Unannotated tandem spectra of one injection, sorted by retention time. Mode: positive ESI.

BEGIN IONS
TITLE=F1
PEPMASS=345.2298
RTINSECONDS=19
85.0577 6
86.0651 12
95.0550 7
100.0830 100
101.0860 10
105.0412 8
109.0708 4
112.0842 4
123.0547 6
133.0762 10
144.0773 5
145.0776 5
159.0582 5
159.0936 5
161.0744 5
173.0505 4
176.8492 8
185.0516 5
204.0862 4
220.8399 4
257.0950 5
343.1884 15
END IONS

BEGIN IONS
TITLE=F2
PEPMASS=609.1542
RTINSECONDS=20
193.0646 3
211.9818 10
250.0361 9
348.0795 8
350.0943 5
382.0859 8
420.1398 100
421.1430 23
422.1402 7
549.1317 4
609.1544 59
END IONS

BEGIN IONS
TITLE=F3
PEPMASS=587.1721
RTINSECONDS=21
125.0702 17
150.0142 3
153.0682 14
155.9888 9
171.0804 11
171.9853 10
174.0014 8
178.0123 13
189.9980 24
196.0242 46
197.0269 5
210.0409 100
211.0439 13
212.0385 5
214.0363 91
215.0396 11
216.0329 3
228.0528 64
229.0557 8
230.0508 3
326.0963 4
398.1569 2
END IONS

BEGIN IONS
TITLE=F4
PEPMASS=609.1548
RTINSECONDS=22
193.0649 4
211.9818 17
250.0363 10
348.0789 8
350.0946 4
380.0706 3
382.0858 21
383.0884 4
420.1396 100
421.1427 22
422.1398 7
549.1297 4
609.1543 55
END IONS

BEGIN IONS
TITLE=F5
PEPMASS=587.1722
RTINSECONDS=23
125.0709 5
148.0887 19
153.0687 6
153.9731 6
171.9852 18
178.0119 14
189.9978 41
196.0239 100
202.0324 16
210.0408 28
214.0364 84
215.0385 5
228.0540 13
250.1277 24
347.2236 5
365.1942 8
375.2177 6
429.1965 7
520.3342 38
521.3351 11
584.3346 21
585.3357 9
END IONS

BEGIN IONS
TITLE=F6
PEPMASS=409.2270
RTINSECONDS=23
72.0474 11
109.0363 2
133.0399 17
135.0555 2
137.0352 38
138.0386 4
148.0883 11
149.0608 4
161.0380 6
164.0854 100
165.0884 10
172.1123 43
173.1153 3
179.0501 78
180.0533 9
210.0950 60
211.0980 8
END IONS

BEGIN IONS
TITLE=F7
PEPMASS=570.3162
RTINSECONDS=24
134.0717 100
135.0751 9
137.0360 3
142.0628 2
154.0994 2
164.0855 17
179.0509 13
180.0828 7
210.0947 19
211.0975 2
262.1307 33
263.1342 4
333.2083 44
334.2114 8
361.2042 30
362.2071 8
373.2047 3
568.3939 6
END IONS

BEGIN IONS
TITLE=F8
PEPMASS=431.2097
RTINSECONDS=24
100.0831 23
105.0409 4
141.0288 11
150.0150 5
150.0313 13
157.0750 3
164.0849 14
178.0125 15
186.0725 4
196.0244 39
197.0282 6
200.0174 3
214.0364 38
232.0798 12
240.1057 100
241.1094 15
242.1099 4
380.2719 12
394.2869 8
398.2822 9
412.2984 8
429.2504 5
END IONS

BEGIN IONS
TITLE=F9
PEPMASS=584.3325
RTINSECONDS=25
148.0890 100
149.0924 11
164.0856 6
179.0502 5
194.0988 10
210.0952 9
276.1467 6
347.2243 33
348.2278 8
375.2204 28
376.2234 8
393.2320 7
584.3320 4
END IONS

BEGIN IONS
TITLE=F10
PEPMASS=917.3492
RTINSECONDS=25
100.0828 100
101.0862 6
152.0295 3
196.0236 5
214.0351 5
345.2286 4
369.2044 4
446.2847 2
462.2778 2
496.2396 2
516.2337 4
704.2986 3
873.3584 3
917.3479 46
END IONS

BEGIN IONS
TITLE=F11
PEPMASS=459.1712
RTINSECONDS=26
100.0827 82
101.0858 6
105.0406 3
107.0576 5
131.0613 3
141.9722 4
145.0764 3
150.0138 7
159.9839 5
168.0273 3
177.0710 2
178.0119 21
183.1656 3
196.0238 98
197.0266 12
198.0211 5
214.0358 100
215.0384 14
216.0338 5
268.1412 3
311.1457 4
456.1884 3
END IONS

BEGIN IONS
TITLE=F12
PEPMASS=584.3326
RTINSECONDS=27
148.0890 100
149.0923 11
164.0854 6
179.0501 5
194.0991 10
210.0948 10
276.1469 6
347.2242 34
348.2272 8
375.2199 27
376.2228 6
393.2319 7
584.3323 4
END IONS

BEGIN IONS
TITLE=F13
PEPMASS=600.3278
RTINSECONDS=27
131.0240 14
132.0316 4
148.0890 35
149.0366 10
149.0926 4
164.0854 19
179.0502 9
192.0825 6
208.1165 3
210.0952 100
211.0984 14
232.0938 5
250.1279 3
292.1415 4
347.2249 4
363.2188 23
364.2225 6
391.2150 15
392.2200 4
409.2269 30
410.2310 6
600.3276 16
END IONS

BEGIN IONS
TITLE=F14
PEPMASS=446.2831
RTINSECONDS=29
100.0831 25
101.0854 2
107.0586 3
114.1009 2
141.9732 2
145.0782 1
150.0137 4
168.0251 1
178.0114 9
180.1559 1
196.0244 27
197.0284 4
198.0246 1
214.0362 30
215.0387 3
408.1384 1
428.2710 5
429.2779 2
443.2534 2
444.0969 6
444.2664 11
446.2824 100
END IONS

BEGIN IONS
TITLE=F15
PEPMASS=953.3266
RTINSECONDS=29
85.0574 2
100.0831 100
101.0867 6
152.0299 2
170.0410 2
196.0257 5
214.0367 4
345.2301 4
446.2794 2
516.2320 4
704.2947 3
873.3579 3
875.3622 2
917.3445 18
918.3521 8
919.3464 8
920.3445 2
953.3260 41
END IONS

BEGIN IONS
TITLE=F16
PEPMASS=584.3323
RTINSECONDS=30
134.0716 100
135.0749 10
148.0891 6
151.0527 7
164.0853 21
165.0890 2
180.0821 5
193.0670 19
224.1118 49
225.1156 7
262.1300 32
263.1335 6
333.2076 36
334.2108 8
361.2043 26
362.2074 5
373.2034 2
584.3318 4
END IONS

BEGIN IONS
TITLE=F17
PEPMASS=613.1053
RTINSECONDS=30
100.0831 10
100.9943 4
142.0997 5
196.1535 3
210.0962 4
210.1327 3
211.9813 14
224.1493 13
236.0208 3
335.0715 4
342.1820 8
358.1790 2
366.0464 4
388.1119 4
390.1272 7
400.0523 4
424.0900 100
425.0941 20
426.0881 38
427.0921 4
553.0839 4
613.1035 47
END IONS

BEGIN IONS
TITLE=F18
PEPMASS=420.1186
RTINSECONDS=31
95.0555 4
105.0407 4
107.0577 6
131.0608 6
133.0759 5
141.9726 4
143.0610 5
145.0786 5
147.0931 4
148.0893 13
150.0149 9
157.0789 5
159.0944 7
159.9840 8
170.0966 4
173.1105 4
178.0120 20
188.0343 9
196.0242 84
197.0275 8
214.0361 100
215.0385 11
END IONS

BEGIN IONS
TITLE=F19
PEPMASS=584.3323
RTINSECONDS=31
134.0717 100
135.0752 11
151.0525 7
164.0857 21
165.0886 2
180.0822 6
193.0673 17
194.0706 2
224.1118 42
225.1156 6
262.1304 29
263.1337 5
333.2079 32
334.2114 7
361.2039 20
362.2081 4
373.2046 2
584.3317 3
END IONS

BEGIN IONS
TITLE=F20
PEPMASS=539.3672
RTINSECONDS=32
100.0830 5
113.0324 15
114.0354 1
126.0654 2
144.0783 28
145.0813 2
146.0939 8
147.0965 1
186.0923 1
205.1417 1
282.1942 1
336.2433 2
378.2558 1
396.2686 2
409.2992 1
412.2638 16
413.2668 4
414.2697 1
507.3407 4
508.3412 1
521.3573 1
539.3672 100
END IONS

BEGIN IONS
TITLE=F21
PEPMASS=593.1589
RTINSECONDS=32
122.0697 3
193.0643 3
211.9815 13
222.0959 3
224.1483 4
234.0398 11
240.1075 4
334.0984 5
382.0855 7
404.1439 100
405.1481 22
406.1420 6
481.2875 3
533.1367 7
534.1435 2
593.1587 50
END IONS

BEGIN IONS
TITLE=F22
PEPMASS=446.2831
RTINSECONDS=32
100.0829 2
107.0578 1
163.0889 1
177.1094 1
180.1550 1
181.0505 2
196.0222 2
198.0421 1
201.0216 1
214.0352 2
388.2779 1
414.0718 1
428.2732 7
429.2767 2
430.2936 1
443.2542 1
444.2653 9
446.2831 100
END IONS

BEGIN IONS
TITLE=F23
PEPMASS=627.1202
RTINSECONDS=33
189.9975 3
196.0244 4
200.0193 4
211.9817 12
214.0360 4
250.0363 8
349.0870 3
366.0463 5
400.0530 7
402.0508 3
402.1281 4
404.1440 10
438.1061 100
439.1095 24
440.1042 36
441.1071 6
567.0979 5
569.0969 2
593.1581 2
624.0356 2
627.1204 64
END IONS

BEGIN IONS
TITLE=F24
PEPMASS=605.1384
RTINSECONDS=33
107.0575 5
150.0141 4
153.9732 5
155.9891 7
171.0362 5
171.9855 18
174.0013 8
178.0121 13
189.9978 48
191.0007 3
196.0242 43
197.0273 4
210.0409 100
211.0441 11
212.0387 4
214.0363 75
215.0396 8
216.0335 3
228.0528 49
229.0559 5
344.0634 3
378.0699 4
END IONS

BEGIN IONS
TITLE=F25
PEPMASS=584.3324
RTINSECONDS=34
134.0717 100
135.0745 11
148.0887 6
151.0518 5
154.1014 3
164.0854 19
165.0889 2
180.0823 5
193.0667 18
212.0583 3
224.1117 40
225.1147 8
262.1303 28
263.1339 4
289.1444 2
333.2071 38
334.2101 7
361.2029 21
362.2097 5
373.2039 2
558.0170 4
584.3362 4
END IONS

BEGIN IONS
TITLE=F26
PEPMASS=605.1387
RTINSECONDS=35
107.0575 6
150.0145 4
153.9734 5
155.9895 7
171.0364 5
171.9856 21
174.0014 8
178.0122 15
189.9979 49
191.0004 4
196.0242 46
197.0276 5
210.0411 100
211.0442 11
212.0384 4
214.0364 80
215.0394 9
216.0337 3
228.0531 48
229.0563 5
344.0629 2
378.0696 3
END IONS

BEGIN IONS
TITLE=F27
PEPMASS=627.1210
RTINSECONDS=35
211.9816 12
250.0365 7
349.0874 3
366.0460 5
400.0529 7
402.0515 3
402.1288 4
404.1440 7
438.1062 100
439.1095 22
440.1040 35
441.1080 6
567.0992 5
569.0974 2
624.0339 3
627.1207 61
END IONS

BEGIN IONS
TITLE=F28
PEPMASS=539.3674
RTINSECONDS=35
100.0828 5
113.0324 19
114.0359 1
126.0656 2
144.0782 32
145.0814 3
146.0946 9
147.0957 1
186.0935 1
282.1937 1
336.2438 2
350.2602 1
354.2553 1
368.2723 1
378.2568 1
396.2683 3
409.2997 1
412.2632 18
413.2670 4
507.3386 3
508.3417 1
539.3671 100
END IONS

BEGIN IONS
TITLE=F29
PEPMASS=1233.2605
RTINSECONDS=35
438.1066 7
440.1051 3
627.1208 100
628.1240 29
629.1200 45
630.1229 11
631.1252 6
END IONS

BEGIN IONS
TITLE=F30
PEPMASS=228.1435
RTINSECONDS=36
69.0366 4
71.0391 11
79.0213 10
81.0381 4
86.0652 100
87.0667 9
100.0832 29
103.0300 5
105.0053 8
105.0406 17
119.0580 4
121.0426 4
143.0618 7
188.0408 4
200.1452 4
210.1306 4
211.0459 4
212.0456 7
END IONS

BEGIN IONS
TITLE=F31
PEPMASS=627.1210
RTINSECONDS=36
100.0830 5
142.0982 2
196.1518 2
211.9814 12
224.1482 3
250.0358 8
251.0426 2
328.1659 3
349.0860 3
358.1772 4
366.0466 4
400.0534 7
402.0508 3
402.1299 3
404.1439 7
438.1066 100
439.1099 23
440.1048 36
441.1099 6
567.0969 5
624.0335 15
627.1208 59
END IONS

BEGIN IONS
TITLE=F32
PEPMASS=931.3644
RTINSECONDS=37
85.0577 2
100.0829 100
101.0862 7
196.0238 3
210.0409 18
214.0366 6
228.0531 12
327.2181 2
345.2279 3
516.2344 4
704.2991 5
706.2987 2
931.3645 57
END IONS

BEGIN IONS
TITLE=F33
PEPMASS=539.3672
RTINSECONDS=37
100.0833 5
113.0321 25
114.0355 1
126.0647 3
144.0783 35
145.0803 3
146.0943 9
147.0942 1
186.0928 2
198.1308 2
244.1400 2
282.1933 2
336.2438 2
378.2573 1
396.2695 3
409.3000 2
412.2630 19
413.2666 5
414.2705 1
507.3424 2
508.3419 2
539.3668 100
END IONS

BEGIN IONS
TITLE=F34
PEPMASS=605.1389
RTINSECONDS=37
107.0571 5
148.0869 4
153.9727 5
155.9897 8
171.0358 3
171.9864 20
174.0017 7
178.0118 12
189.9979 50
196.0247 40
197.0272 7
210.0411 100
211.0441 12
212.0394 4
214.0360 83
215.0384 8
216.0323 3
228.0529 48
229.0533 4
254.1256 5
281.1962 5
416.1254 4
END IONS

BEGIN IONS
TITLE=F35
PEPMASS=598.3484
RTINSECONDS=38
148.0890 100
149.0923 12
164.0855 6
193.0668 5
194.0989 8
224.1119 14
225.1152 2
276.1472 5
347.2244 28
348.2278 6
375.2201 20
376.2241 5
598.3484 7
END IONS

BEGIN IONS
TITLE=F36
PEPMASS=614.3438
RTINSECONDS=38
100.0827 7
131.0239 20
132.0309 8
148.0887 48
149.0364 14
149.0923 7
164.0853 30
192.0829 9
193.0670 16
208.1159 25
210.0952 100
211.0982 13
224.1117 72
225.1146 11
232.0934 7
292.1434 8
342.1819 9
363.2202 42
364.2233 11
391.2156 28
612.3630 11
614.3437 28
END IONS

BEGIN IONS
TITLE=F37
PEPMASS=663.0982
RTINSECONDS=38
211.9816 9
250.0368 6
366.0454 3
400.0529 7
402.0519 2
402.1290 2
438.1064 100
439.1099 22
440.1042 33
441.1071 5
567.0988 7
568.1016 2
569.0963 3
597.1097 2
627.1210 99
628.1238 29
629.1190 40
630.1213 8
631.1188 2
663.0980 32
END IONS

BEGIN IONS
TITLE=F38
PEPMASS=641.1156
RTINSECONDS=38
107.0572 3
150.0141 3
153.9733 4
155.9889 7
171.9855 17
174.0013 7
178.0119 11
189.9978 46
191.0006 3
196.0242 35
197.0270 3
207.0163 4
210.0409 100
211.0442 10
212.0381 4
214.0362 60
215.0395 6
228.0529 48
229.0560 5
380.0421 3
414.0483 4
452.1003 3
END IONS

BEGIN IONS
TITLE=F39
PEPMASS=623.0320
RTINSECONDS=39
289.9319 4
331.9438 8
351.9509 6
393.9643 17
413.9705 10
415.9675 11
455.9832 14
457.9782 5
475.9893 17
477.9857 31
478.9853 4
540.0038 81
541.0069 10
558.0149 27
623.0314 100
END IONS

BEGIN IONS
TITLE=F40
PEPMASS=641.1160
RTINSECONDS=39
107.0574 4
143.0387 3
150.0141 4
153.9731 5
155.9889 7
171.9855 18
174.0014 7
178.0120 13
189.9978 46
191.0008 3
196.0242 39
197.0274 4
207.0161 4
209.0134 3
210.0409 100
211.0441 10
212.0384 4
214.0363 62
215.0394 6
228.0529 45
229.0562 5
414.0475 3
END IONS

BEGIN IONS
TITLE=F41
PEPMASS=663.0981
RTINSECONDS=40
211.9817 9
250.0365 5
366.0458 4
400.0528 7
402.0503 2
402.1281 3
438.1064 100
439.1099 22
440.1038 32
441.1067 5
567.0979 7
568.1022 2
569.0962 3
597.1103 2
627.1207 95
628.1238 28
629.1184 38
630.1210 7
663.0977 30
END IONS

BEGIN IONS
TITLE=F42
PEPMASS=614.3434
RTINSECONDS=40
100.0831 48
100.9941 27
131.0240 13
142.0986 29
148.0888 28
149.0363 8
164.0858 13
187.0771 37
193.0671 8
208.1155 9
210.0953 56
211.0990 7
215.0743 24
224.1120 41
292.1424 5
314.1866 14
342.1822 100
343.1858 19
363.2198 23
364.2230 6
391.2163 13
614.3423 15
END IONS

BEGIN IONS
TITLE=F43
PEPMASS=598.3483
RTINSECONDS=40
100.0832 3
133.0632 2
134.0718 4
142.0991 9
148.0890 100
149.0925 12
151.0528 2
164.0846 6
193.0665 6
194.0994 9
224.1118 16
276.1457 6
347.2241 30
348.2263 8
375.2202 23
376.2225 6
406.1574 4
598.3445 8
END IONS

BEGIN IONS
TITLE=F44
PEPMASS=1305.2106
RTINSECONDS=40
438.1060 5
627.1208 31
628.1245 9
629.1191 13
630.1202 4
663.0983 100
664.1010 31
665.0953 73
666.0984 21
667.0936 15
668.0961 4
END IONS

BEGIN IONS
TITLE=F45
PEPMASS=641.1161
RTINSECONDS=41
107.0570 4
143.0384 3
150.0139 4
153.9729 5
155.9889 8
171.9854 20
174.0008 8
178.0117 14
189.9978 48
191.0003 4
196.0240 41
197.0267 4
207.0158 5
209.0138 3
210.0407 100
211.0437 11
212.0385 3
214.0361 69
215.0388 7
228.0528 45
229.0560 5
414.0477 3
END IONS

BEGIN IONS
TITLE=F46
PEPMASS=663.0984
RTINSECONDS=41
211.9814 10
224.1480 3
250.0362 6
255.0707 3
287.0979 6
342.1823 5
366.0460 4
382.1763 3
400.0520 8
414.2040 5
438.1061 100
439.1094 21
440.1039 33
441.1075 5
495.2648 3
567.0984 7
569.0961 3
627.1204 94
628.1239 27
629.1183 37
630.1218 7
663.0977 26
END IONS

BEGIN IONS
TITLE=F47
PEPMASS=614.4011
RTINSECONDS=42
100.0828 55
100.9943 35
101.0862 4
142.0987 32
143.1022 3
187.0771 40
188.0806 4
210.0953 2
215.0743 25
216.0777 3
314.1496 3
314.1859 16
315.1893 3
342.1820 100
343.1854 20
344.1870 3
455.2704 3
END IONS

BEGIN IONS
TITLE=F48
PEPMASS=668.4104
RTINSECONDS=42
142.0991 3
173.0213 7
224.1482 11
246.1320 3
255.0701 9
287.0984 25
288.1018 3
355.2505 3
382.1769 14
383.1801 3
414.2040 20
415.2071 4
438.1070 4
440.1046 6
495.2646 13
496.2668 4
527.2913 7
627.1187 2
629.1184 5
636.3829 10
637.3868 4
668.4099 100
END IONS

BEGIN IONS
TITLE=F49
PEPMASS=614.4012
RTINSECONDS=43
100.0829 65
100.9943 48
101.0862 4
101.9974 2
142.0987 34
143.1021 3
187.0771 45
188.0807 4
215.0742 28
216.0778 3
314.1496 3
314.1855 16
315.1888 3
328.1649 2
342.1816 100
343.1851 19
344.1880 3
455.2708 3
END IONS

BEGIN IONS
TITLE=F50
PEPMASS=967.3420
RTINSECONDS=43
100.0829 100
101.0863 6
196.0238 2
210.0411 14
214.0365 4
228.0524 9
345.2292 3
516.2351 5
704.2982 3
931.3643 24
932.3677 11
933.3631 11
934.3658 5
967.3410 50
END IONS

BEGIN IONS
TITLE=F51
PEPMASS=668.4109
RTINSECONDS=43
140.9920 1
142.0991 3
173.0211 7
224.1485 11
225.1514 2
246.1315 3
255.0702 9
287.0981 24
288.1013 3
355.2513 3
382.1766 15
383.1794 3
414.2045 21
415.2079 5
440.1055 1
495.2642 14
496.2681 4
527.2922 7
528.2942 2
636.3835 10
637.3873 4
668.4102 100
END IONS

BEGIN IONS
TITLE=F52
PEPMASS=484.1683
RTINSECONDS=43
100.0829 90
101.0860 7
107.0571 4
143.0383 2
150.0139 6
155.9892 11
171.0360 2
171.9863 3
174.0012 7
178.0121 17
189.9975 4
196.0241 49
197.0273 5
198.0208 2
210.0410 59
211.0438 7
212.0385 2
214.0363 100
215.0391 10
216.0339 4
228.0528 21
229.0567 2
END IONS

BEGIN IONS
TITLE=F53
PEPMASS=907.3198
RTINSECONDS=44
85.0574 2
100.0830 100
101.0865 7
196.0248 5
210.0411 28
211.0443 3
214.0361 9
228.0534 17
267.1939 5
456.2119 6
644.2780 5
645.2812 2
646.2756 2
871.3425 26
872.3452 12
873.3396 11
874.3422 4
907.3198 35
END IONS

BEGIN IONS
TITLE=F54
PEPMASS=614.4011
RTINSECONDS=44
86.0654 2
100.0830 58
100.9943 42
101.0863 4
142.0989 32
143.1022 3
148.0890 10
156.1156 4
173.0606 2
187.0771 42
188.0803 4
215.0742 27
216.0789 3
314.1482 4
314.1859 15
315.1888 3
328.1656 5
342.1820 100
343.1853 20
344.1874 2
455.2699 3
END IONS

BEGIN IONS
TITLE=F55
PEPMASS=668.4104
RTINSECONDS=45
140.9914 2
142.0985 3
173.0213 6
224.1478 11
225.1523 2
246.1312 3
255.0700 10
287.0982 28
288.1016 3
355.2514 3
382.1768 15
383.1809 3
414.2044 20
415.2066 4
481.2490 3
495.2649 12
496.2686 3
527.2908 8
528.2943 2
636.3832 10
637.3856 3
668.4094 100
END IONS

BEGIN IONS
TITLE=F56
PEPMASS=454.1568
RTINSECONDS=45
85.0568 2
100.0830 86
101.0869 6
107.0574 6
143.0392 2
150.0142 7
155.9889 11
159.9984 3
171.0363 3
174.0008 7
178.0116 18
196.0239 52
197.0269 5
198.0205 2
210.0410 51
211.0432 8
212.0380 3
214.0361 100
215.0391 8
216.0324 5
228.0526 16
END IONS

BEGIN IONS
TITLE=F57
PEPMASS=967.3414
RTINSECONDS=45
100.0831 100
101.0866 5
210.0415 13
211.0435 2
214.0364 4
228.0531 8
327.2186 3
345.2273 3
516.2365 4
704.2996 3
931.3654 20
932.3671 12
933.3643 10
934.3651 4
967.3431 44
END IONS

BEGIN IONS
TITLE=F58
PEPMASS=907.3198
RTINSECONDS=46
100.0829 100
101.0863 5
196.0244 4
210.0411 28
211.0446 3
214.0362 10
228.0531 16
267.1925 6
456.2110 6
644.2772 6
871.3423 24
872.3461 11
873.3421 11
874.3423 4
907.3193 31
END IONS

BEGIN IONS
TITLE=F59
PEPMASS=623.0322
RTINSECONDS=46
289.9313 5
331.9449 9
351.9520 6
353.9464 4
393.9638 17
413.9709 12
415.9663 10
455.9832 15
457.9794 5
475.9899 16
477.9863 30
478.9815 4
540.0041 80
541.0058 9
558.0156 25
623.0316 100
END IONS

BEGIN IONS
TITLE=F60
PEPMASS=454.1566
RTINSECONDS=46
100.0828 87
150.0144 8
155.9883 7
174.0007 5
178.0111 17
182.0085 4
196.0239 49
197.0268 8
200.0197 10
210.0410 46
211.0448 5
212.0377 4
214.0360 100
215.0392 11
216.0348 5
228.0526 16
250.0379 8
350.0927 9
420.1386 20
422.1544 16
452.1666 84
454.1625 7
END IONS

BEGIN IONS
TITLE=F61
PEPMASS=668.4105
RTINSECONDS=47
156.1171 5
173.0205 6
210.1331 10
224.1485 12
225.1529 4
255.0692 9
259.0664 5
273.0815 7
287.0986 18
355.2476 6
382.1765 10
386.1736 8
414.2047 14
481.2444 5
495.2660 12
509.2790 9
513.2780 8
527.2935 5
636.3817 8
637.3963 4
666.3927 12
668.4083 100
END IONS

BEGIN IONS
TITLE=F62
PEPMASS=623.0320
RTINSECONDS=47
269.9232 3
289.9310 5
331.9438 9
333.9397 3
351.9525 7
353.9478 4
373.9568 3
393.9640 17
413.9708 11
415.9670 10
455.9829 14
457.9808 5
475.9895 18
477.9856 31
478.9838 3
540.0043 78
541.0068 9
558.0153 26
623.0313 100
END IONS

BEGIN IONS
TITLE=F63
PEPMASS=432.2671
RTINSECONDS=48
107.0581 2
133.0389 1
137.0227 1
141.9727 2
150.0131 4
155.9883 4
159.9842 3
174.0002 4
178.0123 7
196.0242 30
197.0256 2
210.0406 21
211.0424 2
214.0367 60
215.0411 6
228.0519 12
229.0556 2
246.0640 1
400.2395 3
432.2673 100
END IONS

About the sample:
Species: Moorena bouillonii
Mass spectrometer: impact HD
Study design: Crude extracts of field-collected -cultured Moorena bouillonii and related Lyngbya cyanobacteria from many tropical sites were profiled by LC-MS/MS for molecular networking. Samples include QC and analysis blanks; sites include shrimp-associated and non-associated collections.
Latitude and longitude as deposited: 16.85 N, 112.35 E
Setting: Paracel Islands
Shrimp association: shrimp
Material: cyanobacterial biomass
Extract: dichloromethane-methanol (2:1)
Project: Moorena bouillonii extracts
